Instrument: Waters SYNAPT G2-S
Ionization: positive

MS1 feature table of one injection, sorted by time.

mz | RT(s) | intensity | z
582.9753 | 503 | 1.5e3 | -
720.2594 | 503 | 1.5e3 | -
281.0494 | 503 | 1.2e3 | -
688.0028 | 503 | 1.2e3 | -
474.1464 | 503 | 9.6e2 | -
674.2268 | 503 | 8.3e2 | -
156.1492 | 503 | 8.2e2 | -
109.1012 | 503 | 7.9e2 | -
163.9683 | 507 | 5.7e3 | -
233.1488 | 507 | 5.5e3 | -
642.9197 | 507 | 5.3e3 | -
479.9503 | 507 | 4.9e3 | -
674.8660 | 507 | 4.2e3 | -
301.1425 | 507 | 3.7e3 | -
294.9983 | 507 | 3.2e3 | -
660.8909 | 507 | 3.0e3 | -
513.8946 | 507 | 2.8e3 | -
316.9805 | 507 | 2.7e3 | -
310.9733 | 507 | 2.6e3 | -
187.9564 | 507 | 2.0e3 | -
626.9449 | 507 | 2.0e3 | -
457.9600 | 507 | 2.0e3 | -
385.2789 | 507 | 1.9e3 | -
676.8638 | 507 | 1.9e3 | -
745.9467 | 507 | 1.7e3 | -
807.8854 | 507 | 1.7e3 | -
527.8699 | 507 | 1.6e3 | -
134.1177 | 507 | 1.6e3 | -
292.2009 | 507 | 1.5e3 | -
334.9523 | 507 | 1.5e3 | -
767.3062 | 507 | 1.3e3 | -
463.9763 | 507 | 1.1e3 | -
189.0180 | 507 | 9.3e2 | -
147.9914 | 507 | 7.9e2 | -
711.1893 | 507 | 7.5e2 | -
129.1386 | 511 | 3.5e3 | -
451.9545 | 511 | 3.2e3 | -
326.9390 | 511 | 2.0e3 | -
189.1340 | 511 | 1.8e3 | -
576.9712 | 511 | 1.7e3 | -
598.9491 | 511 | 1.4e3 | -
819.0262 | 511 | 1.3e3 | -
761.9208 | 511 | 1.1e3 | -
524.3674 | 511 | 1.1e3 | -
702.1445 | 516 | 5.7e3 | -
648.0571 | 516 | 5.4e3 | -
686.0116 | 516 | 5.4e3 | -
664.0280 | 516 | 5.1e3 | -
376.0493 | 516 | 4.9e3 | -
826.9980 | 516 | 4.4e3 | -
165.9747 | 516 | 2.8e3 | -
400.0274 | 516 | 2.8e3 | -
626.0772 | 516 | 2.7e3 | -
420.0122 | 516 | 2.5e3 | -
112.1122 | 516 | 2.4e3 | -
670.0377 | 516 | 2.2e3 | -
171.1488 | 516 | 1.5e3 | -
520.3359 | 516 | 1.4e3 | -
186.1052 | 516 | 9.8e2 | -
784.2212 | 519 | 6.0e3 | 1
276.1426 | 519 | 5.8e3 | -
148.0967 | 519 | 5.5e3 | -
308.2167 | 519 | 5.0e3 | 1
496.3360 | 519 | 3.7e3 | -
258.1326 | 519 | 3.1e3 | -
255.2168 | 519 | 2.8e3 | -
421.1821 | 519 | 2.7e3 | -
375.2218 | 519 | 2.6e3 | -
144.1018 | 524 | 5.6e3 | -
316.1357 | 524 | 4.1e3 | -
332.1091 | 524 | 3.2e3 | -
230.1384 | 524 | 2.9e3 | -
715.1737 | 524 | 2.4e3 | -
240.2314 | 524 | 1.8e3 | -
340.2215 | 524 | 1.5e3 | -
724.1250 | 524 | 1.4e3 | -
806.5651 | 524 | 1.0e3 | -
835.1782 | 528 | 4.4e3 | 1
835.3681 | 528 | 3.2e3 | -
144.0653 | 528 | 2.9e3 | -
633.0969 | 528 | 2.7e3 | -
206.1017 | 528 | 2.6e3 | -
825.1364 | 528 | 2.4e3 | -
663.2525 | 528 | 1.4e3 | -
184.0735 | 528 | 1.4e3 | -
811.2820 | 528 | 1.2e3 | -
773.2139 | 533 | 6.2e3 | -
811.2658 | 533 | 4.4e3 | -
823.1787 | 533 | 4.3e3 | -
581.1733 | 533 | 4.0e3 | -
825.3038 | 533 | 3.6e3 | -
201.0864 | 533 | 3.2e3 | -
282.1534 | 533 | 3.1e3 | -
631.2270 | 533 | 2.9e3 | 1
116.0707 | 533 | 2.9e3 | -
162.0758 | 533 | 2.6e3 | -
537.1534 | 533 | 2.4e3 | -
687.1622 | 533 | 2.3e3 | -
244.0777 | 533 | 2.2e3 | -
521.1766 | 533 | 2.0e3 | -
775.2160 | 533 | 1.6e3 | -
587.1993 | 533 | 1.6e3 | -
328.2209 | 533 | 1.5e3 | -
194.1171 | 533 | 1.3e3 | -
593.2711 | 533 | 9.9e2 | -
534.2921 | 537 | 5.1e3 | 1
611.1825 | 537 | 5.0e3 | -
550.1525 | 537 | 4.5e3 | -
529.1071 | 537 | 4.1e3 | -
678.2407 | 537 | 3.7e3 | -
803.2269 | 537 | 3.3e3 | 1
691.1375 | 537 | 3.2e3 | -
704.2369 | 537 | 3.0e3 | 1
518.3177 | 537 | 2.6e3 | -
310.0614 | 537 | 2.6e3 | -
365.2757 | 537 | 2.6e3 | -
785.3121 | 537 | 2.6e3 | -
673.2239 | 537 | 2.4e3 | -
565.2010 | 537 | 2.4e3 | -
649.2368 | 537 | 2.2e3 | -
704.1401 | 537 | 2.1e3 | -
580.1397 | 537 | 2.0e3 | -
558.2906 | 537 | 2.0e3 | -
467.1672 | 537 | 1.9e3 | -
562.3234 | 537 | 1.8e3 | -
575.2598 | 537 | 1.7e3 | -
796.5210 | 537 | 1.6e3 | -
499.0963 | 537 | 1.5e3 | -
813.2696 | 537 | 1.4e3 | -
581.1384 | 537 | 1.4e3 | -
837.2422 | 537 | 1.3e3 | -
755.1654 | 537 | 1.3e3 | -
735.1632 | 537 | 1.3e3 | -
606.2918 | 537 | 1.3e3 | -
625.2018 | 537 | 1.3e3 | -
722.1519 | 537 | 1.2e3 | -
533.1038 | 537 | 1.2e3 | -
613.1783 | 537 | 9.1e2 | -
280.1577 | 540 | 6.2e3 | -
242.0888 | 540 | 5.3e3 | -
610.1805 | 540 | 5.2e3 | -
493.1827 | 540 | 4.3e3 | 1
834.2346 | 540 | 4.2e3 | -
473.1414 | 540 | 3.9e3 | -
641.1971 | 540 | 2.9e3 | -
591.1464 | 540 | 2.7e3 | -
813.1961 | 540 | 2.5e3 | -
185.0928 | 540 | 2.3e3 | -
399.1045 | 540 | 2.1e3 | -
512.1992 | 540 | 2.0e3 | -
319.1521 | 540 | 1.7e3 | -
623.1621 | 540 | 1.5e3 | -
355.0682 | 540 | 1.5e3 | -
382.2521 | 540 | 1.5e3 | -
723.2753 | 540 | 1.4e3 | -
238.0779 | 545 | 2.5e3 | -
661.0332 | 545 | 1.4e3 | -
256.8939 | 549 | 5.1e3 | -
671.0511 | 549 | 4.3e3 | -
452.6976 | 554 | 6.0e3 | -
160.9012 | 554 | 4.1e3 | -
372.7506 | 554 | 2.9e3 | -
396.7890 | 554 | 1.9e3 | -
702.4071 | 554 | 1.6e3 | -
631.1097 | 554 | 1.5e3 | -
224.8207 | 554 | 1.5e3 | -
321.1288 | 554 | 1.3e3 | -
825.2740 | 557 | 4.1e3 | -
316.7844 | 557 | 3.7e3 | -
309.0765 | 557 | 2.9e3 | -
568.7019 | 557 | 2.6e3 | -
841.1530 | 557 | 2.5e3 | -
222.8227 | 557 | 2.4e3 | -
844.5207 | 557 | 2.3e3 | -
552.6733 | 557 | 2.2e3 | -
802.5896 | 557 | 2.1e3 | -
747.1605 | 557 | 1.8e3 | -
692.1403 | 557 | 1.5e3 | -
690.7164 | 557 | 1.3e3 | -
592.7424 | 557 | 1.3e3 | -
824.5540 | 557 | 1.1e3 | -
811.1491 | 557 | 1.0e3 | -
748.6235 | 562 | 5.7e3 | -
764.6549 | 562 | 5.6e3 | -
746.6259 | 562 | 5.2e3 | 1
566.7041 | 562 | 5.1e3 | -
414.7600 | 562 | 4.6e3 | -
724.7201 | 562 | 4.4e3 | -
332.8154 | 562 | 3.3e3 | -
648.6489 | 562 | 3.2e3 | -
782.6173 | 562 | 2.7e3 | -
356.8529 | 562 | 2.6e3 | -
666.6795 | 562 | 2.4e3 | -
650.6467 | 562 | 2.4e3 | -
454.8301 | 562 | 2.2e3 | -
704.6167 | 562 | 2.2e3 | -
780.6216 | 562 | 2.1e3 | -
766.6519 | 562 | 2.1e3 | -
750.6248 | 562 | 1.7e3 | -
514.7345 | 562 | 1.5e3 | -
112.8958 | 562 | 1.5e3 | -
844.6020 | 566 | 6.1e3 | 1
626.7442 | 566 | 5.8e3 | -
192.9061 | 566 | 5.8e3 | -
512.7363 | 566 | 5.3e3 | -
722.7217 | 566 | 5.3e3 | -
488.8324 | 566 | 5.2e3 | -
768.7277 | 566 | 4.8e3 | -
292.8799 | 566 | 3.9e3 | -
316.9187 | 566 | 3.6e3 | -
430.7912 | 566 | 3.0e3 | -
797.6120 | 566 | 2.4e3 | -
612.7102 | 566 | 2.3e3 | -
504.8015 | 566 | 2.1e3 | -
841.1619 | 566 | 1.9e3 | -
644.7094 | 566 | 1.7e3 | -
726.7167 | 566 | 1.3e3 | -
825.2903 | 566 | 1.1e3 | -
446.7596 | 566 | 1.1e3 | -
348.7828 | 566 | 1.1e3 | -
713.1923 | 570 | 1.0e3 | -
829.2468 | 570 | 7.4e2 | -
779.1446 | 575 | 4.6e3 | 1
454.6954 | 575 | 3.1e3 | -
805.2534 | 575 | 2.0e3 | -
548.1493 | 575 | 1.1e3 | -
835.2114 | 575 | 9.8e2 | -
241.9874 | 578 | 4.0e3 | -
705.1290 | 578 | 3.7e3 | 1
753.1303 | 578 | 3.4e3 | 1
825.2570 | 578 | 2.1e3 | -
551.1466 | 578 | 2.1e3 | -
704.2307 | 578 | 1.8e3 | -
833.2211 | 578 | 1.3e3 | -
672.0544 | 578 | 1.2e3 | -
514.5310 | 578 | 1.0e3 | -
277.1038 | 578 | 8.6e2 | -
268.0503 | 583 | 6.0e3 | -
703.1375 | 583 | 5.6e3 | -
138.0218 | 583 | 4.7e3 | -
711.1790 | 583 | 4.6e3 | -
529.1069 | 583 | 4.2e3 | -
453.1546 | 583 | 4.2e3 | -
409.2809 | 583 | 3.6e3 | -
793.2580 | 583 | 3.1e3 | -
267.1093 | 583 | 2.9e3 | -
568.1619 | 583 | 2.7e3 | -
662.1198 | 583 | 2.2e3 | -
812.2695 | 583 | 2.1e3 | -
279.1097 | 583 | 2.1e3 | -
543.1241 | 583 | 1.9e3 | -
112.0523 | 583 | 1.8e3 | -
321.1293 | 583 | 1.7e3 | -
182.0577 | 583 | 1.7e3 | -
457.2685 | 583 | 1.5e3 | -
827.2922 | 583 | 1.3e3 | -
845.2139 | 583 | 1.2e3 | -
688.1955 | 583 | 9.8e2 | -
555.1232 | 587 | 4.5e3 | 1
307.0420 | 587 | 3.9e3 | -
701.4057 | 587 | 3.7e3 | -
774.2182 | 587 | 2.9e3 | -
593.1746 | 587 | 2.8e3 | -
537.1502 | 587 | 2.8e3 | -
762.2063 | 587 | 2.6e3 | -
817.2419 | 587 | 1.9e3 | -
569.1626 | 587 | 1.6e3 | -
599.1489 | 587 | 1.5e3 | -
437.3115 | 587 | 1.2e3 | -
453.2056 | 587 | 9.9e2 | -
639.1883 | 587 | 7.1e2 | -
483.2166 | 592 | 8.1e2 | -
149.0234 | 604 | 3.1e3 | -
241.1539 | 608 | 6.2e3 | 1
230.2468 | 608 | 2.4e3 | -
281.0498 | 608 | 1.6e3 | -
663.4502 | 608 | 1.6e3 | -
688.2016 | 608 | 1.4e3 | -
458.4687 | 608 | 8.2e2 | -
170.0921 | 613 | 5.4e3 | -
208.1690 | 613 | 2.3e3 | -
467.1669 | 613 | 2.0e3 | -
120.1020 | 613 | 1.7e3 | -
525.2077 | 613 | 1.4e3 | -
781.1552 | 613 | 1.4e3 | -
721.5007 | 613 | 1.2e3 | -
717.2506 | 613 | 1.1e3 | -
341.0159 | 613 | 9.0e2 | -
109.1009 | 613 | 8.5e2 | -
473.1418 | 616 | 6.1e3 | 1
301.1422 | 616 | 5.8e3 | -
788.2057 | 616 | 5.8e3 | -
493.1825 | 616 | 5.4e3 | -
156.0420 | 616 | 5.0e3 | -
641.1982 | 616 | 4.9e3 | 1
207.0646 | 616 | 4.6e3 | -
260.1956 | 616 | 4.2e3 | -
813.1978 | 616 | 4.0e3 | -
298.1512 | 616 | 3.8e3 | -
612.1793 | 616 | 3.5e3 | 1
638.1831 | 616 | 3.5e3 | -
399.1051 | 616 | 3.4e3 | -
591.1467 | 616 | 3.4e3 | 1
673.2242 | 616 | 3.3e3 | -
785.3104 | 616 | 3.2e3 | 1
830.2230 | 616 | 2.8e3 | -
533.1042 | 616 | 2.3e3 | -
481.1827 | 616 | 2.2e3 | -
555.1217 | 616 | 2.1e3 | -
171.1488 | 616 | 2.0e3 | -
723.2765 | 616 | 1.5e3 | -
258.2782 | 616 | 1.5e3 | -
163.0388 | 616 | 1.4e3 | -
380.0950 | 616 | 1.3e3 | -
495.1615 | 616 | 8.9e2 | -
841.2780 | 621 | 5.2e3 | 1
381.2492 | 621 | 3.8e3 | -
703.1385 | 621 | 3.6e3 | -
743.2078 | 621 | 3.5e3 | 1
721.1485 | 621 | 2.7e3 | -
685.2218 | 621 | 2.6e3 | -
619.0949 | 621 | 2.3e3 | -
409.2803 | 621 | 2.3e3 | -
785.2131 | 621 | 2.2e3 | -
691.1375 | 621 | 2.1e3 | -
762.2094 | 621 | 2.0e3 | -
631.2249 | 621 | 1.8e3 | -
467.1692 | 621 | 1.7e3 | -
701.3999 | 621 | 1.6e3 | -
499.0981 | 621 | 1.5e3 | -
757.1847 | 621 | 1.4e3 | -
837.2398 | 621 | 1.3e3 | -
229.1174 | 625 | 5.8e3 | -
124.0871 | 625 | 4.6e3 | -
773.2142 | 625 | 4.3e3 | -
711.1792 | 625 | 3.0e3 | 1
792.1542 | 625 | 2.3e3 | -
671.1844 | 625 | 1.6e3 | -
593.1690 | 625 | 1.3e3 | -
804.2233 | 625 | 1.0e3 | -
405.1510 | 629 | 3.3e3 | -
178.1068 | 629 | 3.2e3 | -
704.1417 | 629 | 3.2e3 | -
123.0554 | 629 | 2.7e3 | -
279.6846 | 629 | 2.1e3 | -
130.0862 | 629 | 2.0e3 | -
192.1225 | 629 | 2.0e3 | -
350.2267 | 629 | 1.8e3 | -
219.1334 | 629 | 1.7e3 | -
285.3335 | 629 | 9.9e2 | -
783.1906 | 629 | 9.2e2 | -
258.1087 | 634 | 6.2e3 | -
137.0600 | 634 | 4.8e3 | -
213.1229 | 634 | 3.2e3 | -
283.1213 | 634 | 3.1e3 | -
188.1393 | 634 | 1.5e3 | -
308.2181 | 634 | 1.5e3 | -
825.1376 | 634 | 1.4e3 | -
248.1487 | 634 | 1.4e3 | -
678.2408 | 637 | 5.0e3 | -
270.0623 | 637 | 4.8e3 | -
170.0805 | 637 | 3.3e3 | -
767.2993 | 637 | 2.2e3 | -
814.1993 | 637 | 1.9e3 | -
575.2612 | 637 | 1.8e3 | 1
494.1869 | 637 | 1.7e3 | -
593.2689 | 637 | 1.2e3 | -
449.1569 | 637 | 1.2e3 | -
831.2274 | 637 | 1.1e3 | -
598.1684 | 642 | 5.1e3 | -
560.2154 | 642 | 4.6e3 | -
175.1185 | 642 | 4.0e3 | -
240.2313 | 642 | 3.7e3 | -
687.1980 | 642 | 3.4e3 | -
824.8357 | 642 | 3.4e3 | -
679.1249 | 642 | 3.2e3 | -
310.1742 | 642 | 3.1e3 | -
825.2394 | 642 | 2.7e3 | -
825.0333 | 642 | 2.6e3 | -
835.2365 | 642 | 2.5e3 | -
268.2621 | 642 | 2.3e3 | -
511.2956 | 642 | 2.1e3 | -
633.0948 | 642 | 2.0e3 | -
116.0708 | 642 | 2.0e3 | -
127.0332 | 642 | 1.4e3 | -
761.2112 | 646 | 4.9e3 | -
268.0507 | 646 | 4.0e3 | -
230.0951 | 646 | 3.8e3 | -
370.0506 | 646 | 3.5e3 | -
841.1538 | 646 | 2.4e3 | -
730.2046 | 646 | 1.5e3 | -
715.1756 | 646 | 1.4e3 | -
674.2272 | 646 | 1.0e3 | -
178.0585 | 658 | 3.8e3 | -
214.0056 | 658 | 3.0e3 | -
763.1923 | 663 | 5.7e3 | 1
774.8531 | 663 | 4.4e3 | -
832.9014 | 663 | 2.7e3 | -
191.0404 | 663 | 1.5e3 | -
332.9505 | 667 | 5.7e3 | -
